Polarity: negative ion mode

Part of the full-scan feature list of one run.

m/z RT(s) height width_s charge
131.990 44 1.2e1 3 -
389.891 45 4.1e1 5 -
215.048 46 6.1e1 2 -
602.747 51 5.5e1 6 -
102.058 52 5.8e1 3 -
194.950 53 3.9e1 3 -
330.885 53 4.3e1 4 -
506.763 53 3.7e1 4 -
394.954 53 3.7e1 4 -
135.032 54 4.3e1 5 -
176.939 54 4.2e1 4 -
652.843 54 3.0e1 3 -
836.917 54 2.8e1 3 -
535.039 55 6.5e1 3 -
644.037 55 4.6e1 3 -
158.049 56 6.4e1 3 -
649.186 56 5.7e1 3 -
267.075 56 5.1e1 4 -
362.719 56 4.3e1 9 -
728.220 56 3.5e1 4 -
947.080 56 2.8e1 5 -
113.031 57 6.5e1 3 -
901.107 57 6.4e1 2 -
129.023 57 5.7e1 4 -
135.924 57 4.8e1 3 -
693.894 57 6.4e1 5 -
426.028 57 6.1e1 3 -
493.006 57 5.0e1 4 -
1038.015 57 3.0e1 3 -
117.020 57 2.7e1 6 -
798.052 58 5.5e1 3 -
1091.029 58 3.9e1 4 -
211.906 58 2.7e1 5 -
577.987 59 5.6e1 4 -
612.968 59 5.3e1 6 -
165.912 59 4.2e1 6 -
700.986 59 4.4e1 7 -
368.829 60 6.5e1 6 -
612.958 60 5.3e1 4 -
226.812 60 1.7e1 5 -
362.725 60 3.4e1 4 -
846.871 60 3.4e1 5 -
542.696 60 1.8e1 4 -
606.085 61 6.4e1 7 -
504.754 61 3.7e1 4 -
519.703 61 1.8e1 5 -
116.932 61 1.8e1 4 -
589.968 61 1.7e1 5 -
499.795 61 1.4e1 4 -
397.973 61 1.2e1 4 -
173.016 62 4.9e1 4 -
627.929 62 2.1e1 7 -
424.902 62 1.0e1 4 -
535.040 62 5.9e1 9 -
323.898 62 3.7e1 3 -
323.037 62 3.2e1 10 -
570.056 62 1.6e1 2 -
145.016 62 1.6e1 7 -
366.780 62 1.4e1 4 -
270.789 62 1.0e1 4 -
286.813 63 3.3e1 6 -
247.848 63 3.0e1 5 -
492.997 63 2.8e1 8 -
342.123 63 4.8e1 8 -
617.969 63 2.6e1 6 -
620.025 63 2.0e1 4 -
421.877 63 1.5e1 4 -
117.016 63 8.9e0 5 -
173.012 64 4.3e1 7 -
535.870 64 8.1e0 5 -
103.920 64 7.7e0 4 -
432.877 64 1.4e1 3 -
504.175 64 9.1e0 2 -
492.002 65 2.6e1 5 -
289.941 65 1.4e1 9 -
462.854 65 1.3e1 3 -
230.855 66 1.5e1 4 -
112.991 66 2.8e1 17 -
499.779 66 1.1e1 4 -
549.053 66 1.0e1 4 -
152.902 67 2.5e1 3 -
177.035 67 9.1e0 5 -
137.013 69 4.2e1 31 -
629.890 69 1.4e1 3 -
326.925 69 2.9e1 4 -
400.934 69 2.0e1 4 -
364.873 69 1.6e1 7 -
399.946 70 3.0e1 6 -
442.005 70 3.0e1 10 -
592.876 70 1.9e1 4 -
323.900 70 2.6e1 6 -
146.052 70 1.6e1 6 -
461.852 70 1.5e1 6 -
802.018 70 1.1e1 5 -
346.036 71 1.7e1 7 -
288.075 71 3.0e1 4 -
338.072 71 2.7e1 7 -
345.047 71 1.4e1 4 -
116.932 71 1.3e1 7 -
160.012 71 1.1e1 6 -
111.016 71 1.0e1 2 -
137.010 72 3.3e1 8 -
113.026 72 1.3e1 3 -
892.924 72 1.2e1 6 -
423.887 72 9.5e0 4 -
307.086 73 4.9e1 9 -
457.970 73 3.7e1 10 -
402.964 73 3.4e1 3 -
707.943 73 2.1e1 5 -
340.929 73 2.0e1 4 -
890.962 73 1.6e1 5 -
183.015 73 1.4e1 3 -
417.954 73 3.0e1 7 -
535.040 73 3.0e1 6 -
391.015 73 2.0e1 5 -
574.016 74 4.3e1 3 -
389.012 74 2.9e1 3 -
703.077 74 6.3e1 6 -
401.964 74 6.2e1 5 -
326.919 74 4.3e1 4 -
586.983 74 4.0e1 4 -
419.964 74 1.6e1 5 -
177.032 74 8.6e0 5 -
667.846 74 7.1e0 5 -
173.013 75 2.9e1 6 -
360.708 75 1.6e1 6 -
111.011 75 1.3e1 4 -
665.110 75 1.0e1 2 -
602.979 75 3.0e1 4 -
494.953 75 2.3e1 6 -
324.906 75 1.7e1 7 -
124.991 75 8.1e0 6 -
739.043 76 2.7e1 3 -
286.817 76 1.9e1 4 -
495.929 77 3.8e1 4 -
247.848 77 2.4e1 6 -
152.904 77 3.0e1 4 -
133.014 77 9.1e0 3 -
557.950 78 4.2e1 3 -
426.031 79 4.4e1 3 -
643.178 79 6.6e1 8 -
1216.000 79 1.4e1 3 -
606.084 79 1.2e1 4 -
769.003 79 8.1e0 2 -
857.981 79 7.1e0 5 -
815.995 80 2.4e1 3 -
290.990 80 2.1e1 3 -
183.021 80 1.7e1 6 -
103.920 80 6.4e0 4 -
338.080 80 2.7e1 4 -
477.987 80 2.2e1 3 -
604.071 80 1.3e1 6 -
743.035 81 2.9e1 3 -
892.938 81 1.8e1 4 -
905.891 81 1.5e1 4 -
594.923 81 7.1e0 7 -
690.035 81 5.6e1 3 -
345.926 81 3.8e1 6 -
346.831 81 2.4e1 5 -
1156.007 81 2.1e1 3 -
542.909 81 1.1e1 5 -
240.910 81 8.7e0 3 -
195.042 82 3.6e1 5 -
607.911 82 2.7e1 4 -
1134.019 82 2.7e1 7 -
226.889 82 2.3e1 4 -
509.916 82 1.6e1 7 -
1132.031 82 5.6e1 9 -
428.961 82 4.0e1 10 -
410.947 82 3.3e1 14 -
1116.074 82 2.0e1 4 -
531.912 82 1.9e1 9 -
661.049 82 1.2e1 3 -
359.384 83 4.1e1 5 -
540.919 83 3.0e1 7 -
606.885 83 2.8e1 7 -
227.028 83 2.6e1 4 -
759.790 83 9.1e0 4 -
508.917 83 4.3e1 4 -
1129.020 83 3.8e1 6 -
278.075 83 2.3e1 5 -
247.853 83 1.7e1 7 -
1131.040 84 6.1e1 5 -
1154.017 84 4.7e1 8 -
740.069 84 3.9e1 5 -
723.066 84 1.4e1 5 -
740.047 84 4.8e1 8 -
439.995 84 3.3e1 6 -
358.228 84 2.6e1 5 -
1136.049 85 2.1e1 5 -
794.942 85 1.3e1 6 -
893.943 85 1.0e1 7 -
274.994 85 6.5e1 5 -
458.968 85 3.7e1 9 -
241.011 85 1.5e1 5 -
1077.070 86 6.0e1 9 -
565.049 86 6.0e1 5 -
455.997 86 3.8e1 5 -
1079.055 86 3.7e1 5 -
360.555 86 2.6e1 5 -
